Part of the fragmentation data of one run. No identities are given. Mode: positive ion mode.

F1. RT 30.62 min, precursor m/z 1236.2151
#m/z	rel. int. (%)
553.712	13
555.599	7
571.569	4
609.652	7
627.678	19
629.620	11
645.608	10
663.679	100
665.715	21
957.660	4
1200.543	5
1218.303	86
1236.231	31

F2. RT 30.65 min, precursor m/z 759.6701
#m/z	rel. int. (%)
665.671	35
683.666	43
701.650	100
702.296	5

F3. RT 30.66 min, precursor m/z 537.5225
#m/z	rel. int. (%)
99.138	10
111.151	11
123.044	34
125.120	20
127.045	26
137.135	19
151.196	13
165.153	11
183.199	16
211.261	35
249.191	41
267.253	100
271.198	17
281.216	17
311.264	93
468.386	12
469.327	38
504.249	25
518.455	20
519.576	87
520.287	54
523.649	10

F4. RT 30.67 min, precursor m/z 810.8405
#m/z	rel. int. (%)
809.839	1
810.336	1
810.406	1
810.472	1
810.547	1
810.602	1
810.841	100
811.137	1
811.203	1
811.275	1

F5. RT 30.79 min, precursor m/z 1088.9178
#m/z	rel. int. (%)
528.554	16
546.550	69
1035.041	8
1053.040	27
1071.073	100

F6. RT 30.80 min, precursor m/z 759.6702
#m/z	rel. int. (%)
102.127	6
109.101	4
355.302	5
384.325	100
401.351	77
665.596	22

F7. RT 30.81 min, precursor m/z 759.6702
#m/z	rel. int. (%)
665.688	33
683.670	42
701.664	100

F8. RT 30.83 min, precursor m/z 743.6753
#m/z	rel. int. (%)
667.676	81
674.361	12
684.998	11
685.709	100
724.792	6
725.717	15

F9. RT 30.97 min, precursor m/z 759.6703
#m/z	rel. int. (%)
665.665	33
683.691	45
701.709	100

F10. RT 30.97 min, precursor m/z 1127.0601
#m/z	rel. int. (%)
421.655	5
519.696	6
580.378	5
587.523	5
698.816	5
737.975	5
858.898	6
885.035	10
886.054	8
887.019	5
893.085	5
919.815	5
946.955	7
1028.291	6
1039.338	11
1048.905	7
1058.823	6
1067.161	12
1069.067	7
1076.189	9
1109.067	100
1110.230	41

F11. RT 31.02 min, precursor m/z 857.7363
#m/z	rel. int. (%)
97.101	5
151.075	14
165.091	100
175.075	26
177.091	15
179.106	43
189.091	10
191.106	6
203.107	5
205.122	8
217.122	5
219.137	7
325.142	7
414.408	5
441.372	49
443.387	15
590.429	4
591.437	13

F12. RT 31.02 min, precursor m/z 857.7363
#m/z	rel. int. (%)
415.440	6
441.424	100
443.468	22
589.545	4
590.642	10
591.567	85
593.552	11
839.918	16

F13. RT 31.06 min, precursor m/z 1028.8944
#m/z	rel. int. (%)
500.521	5
542.498	7
975.021	8
993.015	29
1010.988	100
1011.843	4

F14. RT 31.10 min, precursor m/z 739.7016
#m/z	rel. int. (%)
608.787	5
663.767	5
681.733	100

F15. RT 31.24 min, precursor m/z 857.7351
#m/z	rel. int. (%)
325.145	8
326.232	6
429.443	5
441.429	100
443.482	18
577.603	5
578.575	6
579.587	5
589.519	12
590.541	37
591.538	97
593.545	12
828.896	5
829.914	8
839.228	8
840.004	27

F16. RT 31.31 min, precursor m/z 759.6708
#m/z	rel. int. (%)
665.703	33
683.694	43
701.684	100

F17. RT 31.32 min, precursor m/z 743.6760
#m/z	rel. int. (%)
667.703	74
674.436	10
675.484	4
685.664	100
725.008	5
725.746	14

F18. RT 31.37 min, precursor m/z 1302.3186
#m/z	rel. int. (%)
557.656	6
575.723	5
613.690	10
615.666	12
631.714	4
633.682	6
651.747	21
669.765	16
689.844	6
707.691	18
725.802	24
743.806	33
857.858	5
1210.401	8
1228.487	31
1246.600	7
1266.397	13
1283.749	11
1284.453	100
1285.239	5

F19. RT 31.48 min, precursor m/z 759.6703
#m/z	rel. int. (%)
665.683	30
683.679	41
701.672	100

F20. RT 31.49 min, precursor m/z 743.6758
#m/z	rel. int. (%)
667.702	85
674.376	13
675.517	6
685.064	14
685.771	100
724.953	5
725.729	13

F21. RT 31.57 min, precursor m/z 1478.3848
#m/z	rel. int. (%)
1478.286	100

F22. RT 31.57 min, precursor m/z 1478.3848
#m/z	rel. int. (%)
1460.522	45
1461.465	100
1462.516	17

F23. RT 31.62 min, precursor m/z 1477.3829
#m/z	rel. int. (%)
1030.771	100

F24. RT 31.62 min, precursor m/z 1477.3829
#m/z	rel. int. (%)
1460.234	100
1461.015	21

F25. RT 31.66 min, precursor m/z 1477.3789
#m/z	rel. int. (%)
930.884	90
1141.269	100
1367.193	94

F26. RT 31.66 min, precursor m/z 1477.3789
#m/z	rel. int. (%)
1441.531	17
1459.303	100
1460.231	35

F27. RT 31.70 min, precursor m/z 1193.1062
#m/z	rel. int. (%)
96.041	89
105.994	82
262.329	82
308.857	77
421.767	100
643.142	90
672.650	86
838.620	95
891.057	84

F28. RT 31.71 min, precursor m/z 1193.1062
#m/z	rel. int. (%)
763.819	5
764.749	5
880.907	4
924.910	5
926.840	4
936.780	5
939.225	7
950.973	6
1133.386	8
1135.161	8
1147.216	9
1148.493	9
1151.219	5
1157.049	7
1158.428	7
1175.072	100
1176.003	15
1183.908	4

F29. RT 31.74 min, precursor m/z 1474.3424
#m/z	rel. int. (%)
882.922	7
1005.143	7
1023.470	7
1060.355	8
1190.378	10
1205.054	9
1206.409	7
1218.285	8
1219.354	11
1220.334	7
1224.478	8
1227.734	7
1233.239	9
1314.407	7
1405.683	8
1432.283	7
1439.474	11
1442.619	9
1444.610	8
1456.561	48
1457.477	100
1458.438	21

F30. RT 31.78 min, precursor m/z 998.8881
#m/z	rel. int. (%)
470.526	4
510.516	4
512.484	5
528.525	9
546.585	5
944.971	7
963.015	28
980.982	100
981.927	5

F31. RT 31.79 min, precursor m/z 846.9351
#m/z	rel. int. (%)
296.331	1
534.598	6
535.600	2
562.629	1
576.644	1
590.660	11
591.664	5
592.666	1
594.655	1
828.927	5
829.930	3
830.934	1
846.936	100

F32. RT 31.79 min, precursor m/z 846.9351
#m/z	rel. int. (%)
534.854	28
590.959	58
591.963	5
829.332	100
830.335	19

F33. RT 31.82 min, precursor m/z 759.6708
#m/z	rel. int. (%)
665.651	35
683.668	51
701.674	100

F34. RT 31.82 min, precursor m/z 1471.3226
#m/z	rel. int. (%)
542.578	8
742.335	10
821.786	14
873.770	9
896.701	14
940.292	9
1029.957	9
1050.903	10
1076.885	10
1358.961	9
1391.987	14
1400.406	9
1412.544	14
1414.026	23
1414.689	11
1426.436	15
1427.196	13
1437.439	15
1441.486	10
1453.399	21
1454.414	100
1455.509	39

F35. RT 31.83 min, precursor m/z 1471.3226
#m/z	rel. int. (%)
600.508	13
919.168	13
1008.949	12
1012.785	15
1041.808	21
1088.359	14
1158.364	13
1183.287	13
1192.143	11
1215.230	13
1216.936	27
1246.575	13
1290.461	13
1326.439	16
1356.224	16
1403.164	16
1412.696	20
1434.663	14
1439.568	26
1452.432	100
1453.351	93
1454.281	27

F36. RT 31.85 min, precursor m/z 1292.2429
#m/z	rel. int. (%)
551.601	15
553.611	21
567.662	7
569.631	8
571.681	7
609.670	24
611.702	13
627.701	21
629.685	13
645.769	24
663.668	10
665.820	8
683.754	15
701.681	32
719.720	33
721.845	8
737.735	53
1200.381	20
1218.363	31
1236.368	8
1256.494	28
1274.353	100

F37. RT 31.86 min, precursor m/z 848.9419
#m/z	rel. int. (%)
534.597	2
535.600	5
536.604	2
563.630	1
577.649	1
590.659	3
591.663	9
592.666	4
595.658	1
829.929	6
830.933	4
831.932	1
847.400	1
848.941	100

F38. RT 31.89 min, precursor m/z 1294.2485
#m/z	rel. int. (%)
553.644	11
554.635	19
610.620	12
627.775	13
628.818	15
629.724	13
646.794	16
684.867	14
701.758	15
702.722	22
703.702	15
720.710	26
721.844	13
737.759	20
738.871	30
739.745	18
1201.404	11
1202.408	20
1220.398	35
1258.373	26
1275.642	32
1276.446	100

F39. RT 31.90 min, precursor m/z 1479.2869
#m/z	rel. int. (%)
1478.677	100
1479.444	40

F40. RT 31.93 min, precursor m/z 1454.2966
#m/z	rel. int. (%)
608.770	7
617.507	8
746.903	15
847.149	100
848.253	32
1016.098	7
1058.730	9
1059.531	7
1188.010	6
1365.884	8
1379.179	7
1385.047	10
1387.268	11
1393.930	13
1395.550	12
1412.773	10
1416.555	8
1419.391	7
1420.306	14
1436.752	41
1437.599	46
1438.419	17

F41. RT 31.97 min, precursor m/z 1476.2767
#m/z	rel. int. (%)
1452.922	50
1470.008	48
1471.196	48
1471.861	47
1472.213	52
1472.377	46
1472.732	69
1472.881	57
1473.070	69
1473.234	61
1473.406	76
1473.583	71
1473.742	78
1473.925	89
1474.089	86
1474.265	93
1474.435	100
1474.597	92

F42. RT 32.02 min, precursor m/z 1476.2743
#m/z	rel. int. (%)
1475.107	1
1475.304	1
1475.474	1
1475.600	1
1475.816	1
1476.274	100

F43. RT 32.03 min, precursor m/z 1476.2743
#m/z	rel. int. (%)
1476.596	100

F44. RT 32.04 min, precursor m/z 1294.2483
#m/z	rel. int. (%)
554.747	8
611.718	10
628.794	11
645.795	8
646.793	10
665.854	8
684.848	9
701.653	8
702.728	12
703.752	9
719.802	8
720.807	14
721.802	9
737.735	8
738.757	23
739.836	15
1202.228	18
1219.833	9
1220.503	22
1240.392	9
1258.424	23
1276.296	100

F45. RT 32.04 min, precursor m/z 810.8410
#m/z	rel. int. (%)
809.852	1
809.905	1
810.336	1
810.403	1
810.479	1
810.540	1
810.605	1
810.841	100
811.135	1
811.206	1
811.273	1

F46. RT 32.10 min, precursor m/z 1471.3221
#m/z	rel. int. (%)
457.369	51
836.671	31
870.253	27
930.016	28
969.646	35
1035.114	50
1055.291	28
1127.422	44
1156.107	34
1191.352	28
1199.861	32
1214.108	24
1241.174	31
1272.865	52
1297.817	65
1387.038	28
1408.615	42
1411.547	34
1436.137	35
1451.216	24
1452.974	100
1453.711	51

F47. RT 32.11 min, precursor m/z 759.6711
#m/z	rel. int. (%)
102.128	5
355.302	6
384.325	100
401.352	46
665.593	11

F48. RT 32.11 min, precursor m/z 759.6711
#m/z	rel. int. (%)
665.712	30
683.678	43
701.690	100

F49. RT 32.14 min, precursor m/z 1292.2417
#m/z	rel. int. (%)
551.629	16
553.607	19
555.723	9
569.656	8
609.704	14
611.608	10
627.706	26
629.633	14
645.640	19
663.720	7
665.696	9
683.704	16
685.771	9
701.679	33
703.722	7
719.641	26
721.874	7
737.667	52
1200.306	26
1218.391	30
1256.303	25
1274.308	100

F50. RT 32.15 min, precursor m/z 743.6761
#m/z	rel. int. (%)
667.641	71
674.357	13
685.619	100
725.656	10

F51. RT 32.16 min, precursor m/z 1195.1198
#m/z	rel. int. (%)
533.364	13
534.293	15
891.072	9
897.977	10
901.072	13
913.127	7
914.359	11
915.154	9
915.880	22
916.827	55
917.858	8
924.996	11
939.066	5
1135.468	8
1147.842	9
1150.701	5
1159.392	8
1163.275	5
1164.793	5
1177.226	100
1178.267	33
1186.321	7

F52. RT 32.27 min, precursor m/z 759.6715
#m/z	rel. int. (%)
665.693	33
683.729	45
701.680	100

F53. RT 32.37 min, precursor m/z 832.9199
#m/z	rel. int. (%)
268.299	2
272.294	8
282.315	3
296.331	7
300.326	29
301.329	2
310.346	1
324.362	3
328.357	12
352.394	2
356.388	7
814.910	5
815.912	1
832.920	100

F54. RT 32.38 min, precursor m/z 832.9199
#m/z	rel. int. (%)
272.304	13
282.308	5
296.325	9
300.325	63
328.387	33
356.426	25
815.110	100
816.133	13

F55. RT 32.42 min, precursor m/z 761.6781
#m/z	rel. int. (%)
184.073	21
208.015	2
275.126	2
333.173	2
384.327	2
402.356	4
403.358	4
468.479	2
495.344	7
520.903	2
667.599	7
692.320	5
743.265	2
761.678	100

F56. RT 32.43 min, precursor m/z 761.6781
#m/z	rel. int. (%)
666.819	10
667.715	31
684.775	16
685.725	42
702.737	34
703.713	100
743.640	9

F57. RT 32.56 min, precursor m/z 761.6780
#m/z	rel. int. (%)
112.913	2
142.965	3
175.010	2
184.073	18
185.077	4
231.067	6
242.019	2
292.852	2
310.051	2
326.382	3
385.196	3
385.328	3
401.355	3
402.354	4
403.363	4
450.757	2
495.345	25
520.504	2
667.601	6
692.314	6
741.919	2
761.679	100

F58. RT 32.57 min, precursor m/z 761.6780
#m/z	rel. int. (%)
495.340	4
666.677	9
667.686	33
684.851	16
685.683	41
702.729	34
703.690	100
704.406	5
743.591	8

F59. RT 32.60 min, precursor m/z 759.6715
#m/z	rel. int. (%)
665.647	33
683.661	43
701.661	100

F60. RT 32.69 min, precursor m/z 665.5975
#m/z	rel. int. (%)
100.112	4
105.069	8
355.299	9
367.298	4
381.383	14
383.398	13
384.326	100
401.352	22
553.334	5
609.396	4
647.644	37
665.596	8

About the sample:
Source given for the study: soil microbial community
MS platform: LTQ Orbitrap Velos Pro
Study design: Arid grassland soil was dried at 45 C for 7 days to simulate summer drought, then wet to 19% water content. The soil lipidome was profiled over the first 180 min after wet-up, compared with the dry soil at 0 min.
This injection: time: 10 min after wet-up; treatment: rewetting with water to 19% gravimetric water; material: arid grassland soil; method: LC-MS/MS positive mode, reversed-phase lipidomics
Project: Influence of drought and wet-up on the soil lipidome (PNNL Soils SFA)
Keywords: soil lipidomics, drought, wet-up
